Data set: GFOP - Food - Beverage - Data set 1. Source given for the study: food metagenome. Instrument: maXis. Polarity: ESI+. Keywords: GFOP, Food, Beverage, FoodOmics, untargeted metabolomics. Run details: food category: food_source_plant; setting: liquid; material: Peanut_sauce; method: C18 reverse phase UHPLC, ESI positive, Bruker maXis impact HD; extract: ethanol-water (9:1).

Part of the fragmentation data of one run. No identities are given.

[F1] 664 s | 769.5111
80.950(0.14);
82.946(0.10);
184.072(0.08);
195.005(0.20);
262.260(0.07);
575.512(0.05);
597.487(0.05);
601.518(0.05);
623.495(0.05);
627.529(0.11);
711.555(1.00);
712.558(0.34);
713.563(0.08);
769.503(0.08)

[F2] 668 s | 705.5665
75.099(0.05);
155.071(0.09);
184.073(0.20);
185.079(0.07);
203.053(0.07);
355.286(0.12);
356.292(0.06);
449.324(0.12);
551.503(0.06);
573.496(0.13);
647.524(0.09);
648.526(0.08);
703.544(0.09);
705.561(1.00)

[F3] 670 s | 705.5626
80.949(0.05);
155.069(0.10);
184.074(0.25);
355.285(0.13);
449.327(0.10);
551.501(0.19);
552.513(0.08);
573.486(0.07);
574.491(0.05);
647.521(0.17);
648.530(0.07);
703.551(0.08);
705.562(1.00)

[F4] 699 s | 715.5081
90.978(0.05);
117.962(0.05);
369.302(0.05);
383.313(0.10);
537.481(0.08);
538.495(0.06);
647.521(1.00);
648.525(0.56);
649.526(0.13)

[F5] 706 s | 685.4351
685.436(1.00)

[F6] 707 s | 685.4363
685.436(1.00)

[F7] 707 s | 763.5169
101.073(1.00);
102.074(0.05);
164.010(0.06);
621.496(0.04);
699.556(0.07);
700.556(0.04);
719.463(0.04);
759.617(0.04);
760.613(0.16);
761.624(0.35)

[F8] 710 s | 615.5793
613.387(0.01);
615.580(1.00)

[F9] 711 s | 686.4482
671.449(0.06);
686.448(1.00)

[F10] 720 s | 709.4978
90.976(0.03);
184.072(0.03);
641.512(1.00);
642.516(0.52);
643.519(0.10);
690.796(0.03);
705.797(0.11);
706.134(0.11);
706.469(0.08);
706.794(0.03);
707.137(0.03);
707.446(0.03)

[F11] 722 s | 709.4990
184.074(0.09);
641.512(1.00);
642.516(0.43);
643.516(0.06);
691.467(0.05);
705.799(0.30);
706.132(0.25);
706.467(0.21);
706.793(0.11);
707.139(0.09);
707.452(0.10)

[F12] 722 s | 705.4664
184.077(0.07);
641.513(0.37);
642.514(0.08);
705.461(1.00)
